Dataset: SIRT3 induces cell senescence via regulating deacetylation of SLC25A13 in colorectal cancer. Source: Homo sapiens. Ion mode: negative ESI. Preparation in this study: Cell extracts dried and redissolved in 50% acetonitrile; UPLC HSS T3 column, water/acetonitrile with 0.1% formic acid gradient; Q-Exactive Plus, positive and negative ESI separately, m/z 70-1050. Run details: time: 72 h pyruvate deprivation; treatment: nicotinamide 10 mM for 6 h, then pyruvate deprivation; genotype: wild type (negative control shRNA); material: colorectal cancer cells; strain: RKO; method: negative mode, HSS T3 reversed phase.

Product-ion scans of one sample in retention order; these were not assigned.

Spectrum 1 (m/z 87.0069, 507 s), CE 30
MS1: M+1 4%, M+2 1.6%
strong (>30%): 87.0069
medium (5-30%): 59.0121
weak (<5%): 70.0124

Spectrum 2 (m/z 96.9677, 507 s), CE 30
strong (>30%): 78.9572
medium (5-30%): 96.9678

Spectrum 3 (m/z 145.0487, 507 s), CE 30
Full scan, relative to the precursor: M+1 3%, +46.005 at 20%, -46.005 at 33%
strong (>30%): 83.0484 101.0589 118.0390 145.0488
medium (5-30%): 99.0795 102.0331 102.0540 115.9187 119.0230 127.0379
weak (<5%): 65.0127 65.9971 99.0433 101.9499 128.0331

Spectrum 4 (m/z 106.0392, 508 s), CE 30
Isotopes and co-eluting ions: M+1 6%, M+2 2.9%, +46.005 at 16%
strong (>30%): 65.0127 106.0392
medium (5-30%): 64.0175 65.9967
weak (<5%): 64.0049 79.0283 87.9235

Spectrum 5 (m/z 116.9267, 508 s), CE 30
strong (>30%): 116.9267
medium (5-30%): 73.0277 99.9239
weak (<5%): 59.0120 71.0484 72.0071 74.0229 74.0310 90.0078 99.0069 100.9239

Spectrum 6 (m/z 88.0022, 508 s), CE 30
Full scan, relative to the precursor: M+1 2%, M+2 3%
strong (>30%): 59.0120 60.9912 71.0120 88.0022

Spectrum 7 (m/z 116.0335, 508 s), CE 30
strong (>30%): 73.0277 99.9239
medium (5-30%): 59.0121 74.0229 99.0068 116.0334
weak (<5%): 71.0484 89.0126 98.0229

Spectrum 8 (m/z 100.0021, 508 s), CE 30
strong (>30%): 57.0329 72.9913 100.0022
medium (5-30%): 58.0280 59.0119 73.0278
weak (<5%): 55.0170 71.0121

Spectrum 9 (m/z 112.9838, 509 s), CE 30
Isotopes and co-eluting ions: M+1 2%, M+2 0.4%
strong (>30%): 68.9939
medium (5-30%): 69.0329 71.0232 72.0072 85.0277 86.0229 96.0072 112.9837

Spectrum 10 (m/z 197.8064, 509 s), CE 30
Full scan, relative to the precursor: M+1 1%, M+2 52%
strong (>30%): 160.8403 162.8373 197.8064
medium (5-30%): 103.9183

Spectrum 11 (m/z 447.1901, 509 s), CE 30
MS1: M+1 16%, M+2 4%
strong (>30%): 129.0650 417.1796 447.1898
medium (5-30%): 74.0229 86.0231 87.0545 104.0334 141.1016 173.0914 272.1424 331.1794 343.1805 360.1588 385.1893 418.1827
weak (<5%): 136.0387 155.0808 298.1570

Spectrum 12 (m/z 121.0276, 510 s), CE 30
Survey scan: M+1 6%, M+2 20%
strong (>30%): 121.0276
medium (5-30%): 94.0279
weak (<5%): 65.9966 66.0330 67.0281 79.0283 82.0154 95.0231 108.0198

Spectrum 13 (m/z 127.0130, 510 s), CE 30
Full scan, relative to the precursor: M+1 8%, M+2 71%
strong (>30%): 82.0281 127.0130
medium (5-30%): 58.0279 83.0482 84.0436 85.0389 86.0230 100.0385
weak (<5%): 83.0118

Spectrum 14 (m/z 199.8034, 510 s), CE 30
strong (>30%): 162.8373 164.8344 199.8034
weak (<5%): 59.0119 139.1109

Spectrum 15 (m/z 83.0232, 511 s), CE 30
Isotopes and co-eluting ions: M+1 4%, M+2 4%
strong (>30%): 83.0232
weak (<5%): 67.9997

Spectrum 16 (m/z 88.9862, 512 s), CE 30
strong (>30%): 59.0121 60.9912 71.0121 87.0070
medium (5-30%): 88.9865

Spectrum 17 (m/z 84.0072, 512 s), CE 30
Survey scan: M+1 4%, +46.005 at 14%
strong (>30%): 57.9916 67.9271 84.0072
medium (5-30%): 57.0329

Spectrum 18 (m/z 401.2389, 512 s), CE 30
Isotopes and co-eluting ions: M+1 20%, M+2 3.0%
strong (>30%): 61.9866

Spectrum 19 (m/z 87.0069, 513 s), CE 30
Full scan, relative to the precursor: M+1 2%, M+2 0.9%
strong (>30%): 87.0069
medium (5-30%): 68.5038 68.5077
weak (<5%): 55.8362

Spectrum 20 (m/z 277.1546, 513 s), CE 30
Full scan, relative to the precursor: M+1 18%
strong (>30%): 129.1015 170.8869 277.1544
medium (5-30%): 128.8761 130.0854 141.1016 147.0434 164.0698 168.8900
weak (<5%): 91.0535 126.8790 146.0802 169.8922 233.1647

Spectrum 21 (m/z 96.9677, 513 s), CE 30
strong (>30%): 78.9572
medium (5-30%): 96.9678

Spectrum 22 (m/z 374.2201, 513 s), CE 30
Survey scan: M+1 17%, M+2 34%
strong (>30%): 137.0336 145.0599 242.0744 242.1124 255.0881 374.2206
medium (5-30%): 61.9866 98.0590 114.0542 130.0859 224.1027 241.0714 255.0649 256.0916 266.0760 286.1399 338.1713 356.0924

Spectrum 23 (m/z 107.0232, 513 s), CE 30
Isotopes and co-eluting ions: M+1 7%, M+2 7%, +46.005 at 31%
strong (>30%): 65.0127 65.9967
medium (5-30%): 64.0049 107.0233
weak (<5%): 90.0076

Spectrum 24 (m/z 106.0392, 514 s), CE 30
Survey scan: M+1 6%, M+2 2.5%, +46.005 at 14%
strong (>30%): 106.0392
medium (5-30%): 64.0175 65.0127 65.9968
weak (<5%): 64.0050 79.0284

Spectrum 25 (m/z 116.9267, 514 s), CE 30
strong (>30%): 116.9267
medium (5-30%): 73.0277 99.9239
weak (<5%): 59.0120 71.0483 72.0073 74.0230 99.0068 100.9240

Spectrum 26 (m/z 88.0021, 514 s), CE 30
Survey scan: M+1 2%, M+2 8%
strong (>30%): 59.0119 60.9912 71.0120 88.0020
medium (5-30%): 66.0238 85.9845

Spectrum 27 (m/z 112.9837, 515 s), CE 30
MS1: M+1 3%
strong (>30%): 68.9939
medium (5-30%): 69.0328 85.0277 112.9835

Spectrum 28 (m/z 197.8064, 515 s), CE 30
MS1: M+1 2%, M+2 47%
strong (>30%): 160.8403 162.8374 197.8064
medium (5-30%): 103.9183
weak (<5%): 141.9106

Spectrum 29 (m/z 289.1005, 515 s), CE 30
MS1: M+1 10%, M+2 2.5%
strong (>30%): 63.9606 78.9571 80.9634 87.0255 96.9676 157.0740 160.8396 171.0900 176.7877 211.1053

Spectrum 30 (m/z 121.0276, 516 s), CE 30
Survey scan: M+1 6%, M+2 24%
strong (>30%): 121.0276
medium (5-30%): 94.0279
weak (<5%): 61.9865 65.9967 66.0330 67.0285 79.0284 82.0155 93.0327 95.0231 108.0200

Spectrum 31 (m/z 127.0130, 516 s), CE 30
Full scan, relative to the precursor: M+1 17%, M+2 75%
strong (>30%): 82.0278 127.0130
medium (5-30%): 57.9738 58.0278 82.9943 83.0487 84.0436 85.0388 86.0228 101.0048
weak (<5%): 72.0491 100.0384 106.0283 110.0231

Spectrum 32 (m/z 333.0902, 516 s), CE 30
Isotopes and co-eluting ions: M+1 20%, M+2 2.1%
strong (>30%): 114.0541 130.0856 152.9948 160.8402 164.0699 186.1234
medium (5-30%): 194.8528 216.8306 243.1774

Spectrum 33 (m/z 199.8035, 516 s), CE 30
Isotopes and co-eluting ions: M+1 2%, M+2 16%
strong (>30%): 162.8374 164.8344 199.8035
medium (5-30%): 103.9183
weak (<5%): 139.1109

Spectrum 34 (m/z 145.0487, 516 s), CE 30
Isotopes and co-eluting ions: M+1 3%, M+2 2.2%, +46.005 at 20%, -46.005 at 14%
strong (>30%): 83.0484 101.0590 118.0392 145.0488
medium (5-30%): 59.0119 65.9966 81.0328 99.0796 102.0328 102.0541 115.9188 119.0231 127.0386
weak (<5%): 128.0330

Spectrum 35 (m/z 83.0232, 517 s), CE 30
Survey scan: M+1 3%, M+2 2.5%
strong (>30%): 83.0232
weak (<5%): 66.9576 67.9997

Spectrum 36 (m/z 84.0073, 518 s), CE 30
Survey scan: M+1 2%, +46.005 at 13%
strong (>30%): 57.9917 68.9543 70.0420

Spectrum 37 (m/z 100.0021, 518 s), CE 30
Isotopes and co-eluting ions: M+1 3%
strong (>30%): 57.0329 72.9913 100.0022
medium (5-30%): 59.0119 71.0119 73.0277
weak (<5%): 55.0170 58.0281

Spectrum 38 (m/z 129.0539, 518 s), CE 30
strong (>30%): 61.9866 65.0126 85.0276 86.0592 88.0386 101.0225 129.0529
medium (5-30%): 57.0327 58.0279 85.0638 86.0310 89.0124 103.0281 112.0383
weak (<5%): 86.0225

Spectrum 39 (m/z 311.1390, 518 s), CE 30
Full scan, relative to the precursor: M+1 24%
strong (>30%): 134.0453 164.0699 175.0859 311.1384
medium (5-30%): 71.0233 91.0536 147.0433 157.0756 163.0859
weak (<5%): 146.0590 250.1230 266.0872

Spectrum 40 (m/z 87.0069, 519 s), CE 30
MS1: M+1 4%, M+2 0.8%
strong (>30%): 87.0069
weak (<5%): 59.0121 70.0127

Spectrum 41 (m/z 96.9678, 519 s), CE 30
strong (>30%): 78.9572
medium (5-30%): 96.9678

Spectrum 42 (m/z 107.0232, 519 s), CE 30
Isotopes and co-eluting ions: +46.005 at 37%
strong (>30%): 65.0127 65.9968
medium (5-30%): 64.0049 90.0079 107.0233

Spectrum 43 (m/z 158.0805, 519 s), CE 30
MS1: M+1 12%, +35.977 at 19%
strong (>30%): 97.0640 115.0746
medium (5-30%): 95.0483 158.0805
weak (<5%): 59.0120 114.0904 130.9817

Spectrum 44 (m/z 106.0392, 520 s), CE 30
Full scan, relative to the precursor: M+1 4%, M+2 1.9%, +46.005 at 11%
strong (>30%): 106.0392
medium (5-30%): 64.0175 65.0127 65.9968
weak (<5%): 64.0049 79.0283

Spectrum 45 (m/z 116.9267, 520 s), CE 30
strong (>30%): 116.9267
medium (5-30%): 73.0277 99.9239
weak (<5%): 59.0119 69.0907 71.0484 72.0071 74.0229 90.0078 99.0071 100.9241

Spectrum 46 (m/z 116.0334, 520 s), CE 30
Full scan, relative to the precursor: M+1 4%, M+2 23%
strong (>30%): 73.0277 99.9240
medium (5-30%): 59.0120 74.0230 89.0126 99.0069 116.0334
weak (<5%): 72.0435 98.0229

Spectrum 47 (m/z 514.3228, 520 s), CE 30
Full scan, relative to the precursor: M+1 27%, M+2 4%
strong (>30%): 61.9866

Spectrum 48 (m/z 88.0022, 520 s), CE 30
strong (>30%): 59.0120 60.9912 71.0120 88.0021
medium (5-30%): 52.9942

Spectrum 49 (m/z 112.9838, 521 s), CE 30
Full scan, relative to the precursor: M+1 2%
strong (>30%): 68.9939
medium (5-30%): 69.0328 85.0275 96.0072 112.9836
weak (<5%): 71.0231 72.0072 86.0229

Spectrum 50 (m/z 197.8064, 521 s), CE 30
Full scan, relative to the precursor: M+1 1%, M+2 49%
strong (>30%): 160.8403 162.8373 197.8063
medium (5-30%): 103.9184
weak (<5%): 141.9107

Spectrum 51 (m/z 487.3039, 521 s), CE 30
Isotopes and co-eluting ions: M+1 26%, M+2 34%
strong (>30%): 487.3035
weak (<5%): 78.9569 96.9678 128.0335 160.0054 272.0866 290.2163 306.0756 310.7789 437.2036 451.3260 460.4135

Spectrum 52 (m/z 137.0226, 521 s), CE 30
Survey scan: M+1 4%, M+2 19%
strong (>30%): 93.0327 137.0225
medium (5-30%): 67.0282 94.0281 94.0357
weak (<5%): 95.0231 109.0275

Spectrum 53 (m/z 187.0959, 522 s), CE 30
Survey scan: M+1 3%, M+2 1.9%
strong (>30%): 125.0953 141.8663 159.8770 187.0958
medium (5-30%): 59.0120 61.9866 99.9239 115.9189 125.8712 126.0987 144.0804 160.0500 169.0851
weak (<5%): 57.9737 97.0638 116.9264 157.8611

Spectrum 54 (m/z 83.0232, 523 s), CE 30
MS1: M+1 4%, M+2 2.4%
strong (>30%): 83.0232
medium (5-30%): 82.9523

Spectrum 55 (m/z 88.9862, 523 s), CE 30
strong (>30%): 59.0119 60.9912 71.0122 87.0069

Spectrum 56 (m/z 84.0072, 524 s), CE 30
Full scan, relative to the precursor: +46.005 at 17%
strong (>30%): 57.9917 68.9545 84.0072
medium (5-30%): 61.9626

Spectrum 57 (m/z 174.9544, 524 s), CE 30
strong (>30%): 146.9594
medium (5-30%): 118.9644 148.0497 174.9546
weak (<5%): 134.0342

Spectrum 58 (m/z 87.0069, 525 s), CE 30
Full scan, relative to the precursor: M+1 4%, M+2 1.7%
strong (>30%): 87.0069
weak (<5%): 56.9756 59.0120 70.0125

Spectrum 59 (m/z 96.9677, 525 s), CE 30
strong (>30%): 78.9572
medium (5-30%): 96.9678

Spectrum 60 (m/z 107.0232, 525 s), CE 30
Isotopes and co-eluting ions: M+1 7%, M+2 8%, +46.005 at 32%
strong (>30%): 65.0127 65.9968
medium (5-30%): 64.0049 107.0234
weak (<5%): 90.0076
